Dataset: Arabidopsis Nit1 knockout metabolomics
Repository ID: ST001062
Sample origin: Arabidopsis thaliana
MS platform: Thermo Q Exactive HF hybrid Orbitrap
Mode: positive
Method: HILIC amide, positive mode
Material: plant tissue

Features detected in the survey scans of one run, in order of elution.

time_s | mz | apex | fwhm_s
678 | 118.0864 | 3.9e6 | 19
678 | 102.0551 | 2.2e6 | 3
680 | 88.0758 | 8.0e6 | 9
680 | 84.0445 | 2.6e6 | 8
680 | 88.0759 | 6.6e6 | 2
681 | 125.9864 | 1.7e6 | 5
681 | 118.0652 | 1.6e6 | 3
684 | 214.0802 | 1.1e6 | 27
685 | 61.0399 | 2.1e6 | 2
685 | 129.1387 | 1.6e6 | 3
686 | 102.0551 | 2.3e6 | 10
686 | 125.9864 | 1.7e6 | 7
686 | 129.1387 | 1.6e6 | 6
687 | 84.9598 | 9.4e5 | 27
689 | 116.0707 | 9.5e5 | 3
691 | 177.0872 | 1.6e6 | 74
692 | 102.0551 | 2.2e6 | 7
692 | 216.0856 | 6.9e6 | 153
692 | 158.0272 | 6.4e6 | 5
692 | 141.0005 | 2.5e6 | 181
693 | 84.0447 | 2.5e6 | 3
693 | 125.9864 | 1.5e6 | 4
694 | 118.0864 | 3.8e6 | 11
694 | 160.0792 | 1.9e6 | 194
694 | 123.0554 | 1.4e6 | 7
694 | 74.0602 | 1.0e6 | 14
694 | 116.0708 | 9.7e5 | 5
696 | 74.0602 | 1.0e6 | 13
696 | 74.0966 | 2.0e6 | 2
697 | 61.0399 | 2.3e6 | 6
697 | 102.0551 | 2.1e6 | 8
697 | 125.9864 | 1.5e6 | 7
697 | 129.1387 | 1.4e6 | 7
697 | 132.0479 | 1.2e6 | 29
698 | 130.0500 | 6.8e6 | 105
698 | 259.1478 | 1.5e6 | 63
699 | 84.0445 | 2.6e6 | 7
699 | 236.0742 | 9.1e5 | 166
700 | 129.1387 | 1.2e6 | 2
701 | 232.1199 | 1.5e6 | 129
703 | 88.0758 | 8.2e6 | 33
703 | 191.1215 | 1.2e6 | 66
703 | 203.2233 | 6.7e6 | 47
703 | 118.0864 | 3.7e6 | 28
703 | 61.0400 | 2.4e6 | 5
703 | 102.0551 | 2.3e6 | 3
703 | 74.0966 | 2.0e6 | 3
703 | 202.1262 | 1.8e6 | 170
703 | 125.9864 | 1.4e6 | 4
703 | 116.0708 | 9.9e5 | 9
704 | 118.0653 | 1.7e6 | 2
705 | 74.0965 | 2.3e6 | 2
706 | 123.0554 | 1.3e6 | 11
707 | 214.1020 | 1.1e6 | 149
708 | 118.0653 | 1.5e6 | 5
708 | 129.1387 | 1.0e6 | 6
708 | 116.0708 | 9.6e5 | 6
708 | 74.0602 | 9.1e5 | 3
710 | 61.0400 | 2.6e6 | 8
710 | 102.0551 | 2.2e6 | 4
710 | 123.0554 | 1.4e6 | 3
712 | 74.0965 | 2.3e6 | 6
714 | 84.0445 | 2.3e6 | 6
714 | 102.0551 | 1.8e6 | 4
714 | 118.0653 | 1.7e6 | 5
714 | 116.0708 | 9.7e5 | 14
715 | 74.0965 | 2.0e6 | 4
716 | 88.0758 | 7.3e6 | 6
716 | 132.0479 | 9.5e5 | 10
719 | 74.0965 | 2.1e6 | 3
719 | 102.0551 | 1.7e6 | 6
719 | 123.0554 | 1.0e6 | 5
721 | 118.0653 | 1.8e6 | 6
723 | 102.0551 | 1.5e6 | 4
725 | 163.1330 | 2.6e6 | 56
725 | 61.0399 | 2.3e6 | 4
727 | 61.0399 | 2.3e6 | 2
727 | 132.0479 | 9.5e5 | 7
728 | 116.0707 | 9.3e5 | 4
728 | 118.0653 | 1.7e6 | 6
730 | 74.0965 | 1.8e6 | 2
730 | 102.0551 | 1.5e6 | 12
730 | 116.0708 | 1.0e6 | 8
731 | 84.0445 | 1.9e6 | 3
733 | 88.0758 | 7.0e6 | 9
733 | 118.0653 | 1.8e6 | 5
734 | 132.0479 | 9.6e5 | 43
735 | 84.0445 | 1.9e6 | 4
737 | 61.0399 | 2.3e6 | 9
738 | 88.0758 | 6.9e6 | 4
738 | 61.0399 | 2.2e6 | 3
739 | 102.0551 | 1.2e6 | 4
740 | 130.0501 | 4.2e6 | 2
740 | 158.0272 | 5.7e6 | 11
741 | 214.0993 | 9.2e5 | 10
741 | 88.0758 | 6.3e6 | 2
741 | 163.1330 | 2.5e6 | 5
743 | 88.0758 | 7.0e6 | 5
743 | 163.1330 | 2.5e6 | 4
743 | 61.0399 | 2.3e6 | 3
743 | 102.0551 | 1.5e6 | 5
747 | 146.1653 | 7.6e6 | 2
747 | 88.0758 | 6.9e6 | 2
747 | 118.0864 | 3.2e6 | 5
747 | 61.0399 | 2.2e6 | 3
747 | 74.0965 | 2.1e6 | 7
747 | 102.0551 | 1.5e6 | 5
747 | 118.0653 | 1.9e6 | 12
749 | 163.1330 | 2.6e6 | 13
750 | 146.1653 | 8.0e6 | 10
750 | 88.0758 | 6.8e6 | 9
750 | 61.0399 | 2.3e6 | 4
750 | 118.0652 | 1.9e6 | 3
750 | 116.0707 | 1.1e6 | 4
750 | 123.0554 | 9.6e5 | 11
751 | 74.0966 | 1.6e6 | 3
752 | 118.0864 | 2.9e6 | 7
752 | 61.0400 | 2.2e6 | 2
752 | 74.0965 | 1.9e6 | 2
755 | 74.0965 | 1.8e6 | 4
758 | 88.0758 | 6.8e6 | 4
758 | 102.0551 | 1.1e6 | 5
761 | 88.0757 | 5.2e6 | 4
762 | 163.1330 | 2.5e6 | 10
762 | 61.0399 | 2.5e6 | 7
762 | 74.0965 | 2.0e6 | 15
762 | 147.0765 | 1.7e6 | 21
762 | 102.0551 | 1.1e6 | 3
763 | 118.0653 | 2.0e6 | 13
763 | 74.0965 | 1.8e6 | 5
765 | 61.0399 | 2.1e6 | 7
765 | 88.0758 | 6.4e6 | 4
765 | 118.0864 | 2.6e6 | 6
768 | 118.0652 | 1.9e6 | 8
769 | 88.0758 | 6.2e6 | 3
769 | 102.0551 | 1.1e6 | 5
770 | 146.1653 | 4.6e6 | 11
770 | 118.0863 | 2.6e6 | 4
773 | 141.0005 | 2.2e6 | 66
773 | 61.0399 | 1.9e6 | 3
774 | 102.0551 | 1.0e6 | 6
776 | 88.0758 | 6.4e6 | 8
776 | 116.0707 | 1.1e6 | 9
777 | 102.0551 | 1.0e6 | 2
777 | 175.1192 | 3.5e6 | 93
777 | 118.0864 | 2.6e6 | 7
777 | 61.0399 | 2.4e6 | 6
777 | 84.0445 | 1.9e6 | 16
777 | 74.0965 | 1.8e6 | 2
777 | 131.1292 | 9.5e5 | 29
780 | 146.1653 | 3.3e6 | 13
780 | 61.0399 | 2.2e6 | 8
780 | 163.1330 | 2.5e6 | 4
781 | 147.0765 | 1.9e6 | 54
781 | 88.0758 | 5.9e6 | 4
785 | 88.0758 | 5.6e6 | 3
786 | 84.0446 | 1.4e6 | 2
786 | 116.0707 | 1.0e6 | 11
787 | 74.0965 | 1.8e6 | 10
787 | 61.0399 | 2.1e6 | 4
790 | 88.0759 | 5.3e6 | 2
790 | 61.0400 | 1.8e6 | 3
790 | 102.0551 | 9.0e5 | 5
790 | 118.0652 | 1.9e6 | 19
794 | 61.0399 | 1.9e6 | 1
795 | 61.0399 | 2.0e6 | 3
797 | 163.1330 | 2.6e6 | 18
799 | 118.0652 | 2.0e6 | 7
802 | 74.0965 | 1.4e6 | 5
802 | 146.1653 | 1.4e6 | 7
804 | 84.0445 | 1.6e6 | 14
804 | 116.0707 | 1.0e6 | 15
806 | 88.0758 | 5.0e6 | 3
807 | 74.0966 | 1.3e6 | 5
807 | 88.0758 | 5.1e6 | 19
809 | 61.0399 | 1.9e6 | 3
810 | 116.0710 | 9.3e5 | 4
814 | 61.0399 | 2.1e6 | 10
814 | 118.0652 | 2.0e6 | 15
816 | 163.1330 | 2.6e6 | 29
817 | 170.1177 | 1.3e6 | 76
818 | 118.0653 | 2.1e6 | 10
821 | 74.0965 | 1.5e6 | 3
823 | 61.0399 | 1.7e6 | 2
824 | 147.0765 | 9.2e5 | 46
826 | 74.0965 | 1.4e6 | 2
829 | 102.1279 | 9.0e5 | 7
829 | 118.0652 | 2.1e6 | 9
829 | 61.0399 | 1.9e6 | 9
829 | 74.0965 | 1.4e6 | 3
831 | 92.0370 | 1.0e6 | 3
832 | 88.0758 | 4.6e6 | 16
833 | 163.1330 | 2.3e6 | 7
835 | 61.0399 | 1.7e6 | 5
835 | 84.0445 | 1.5e6 | 24
835 | 74.0965 | 1.3e6 | 3
836 | 74.0965 | 1.4e6 | 6
838 | 118.0653 | 2.2e6 | 8
838 | 61.0399 | 1.7e6 | 7
842 | 116.0707 | 9.8e5 | 3
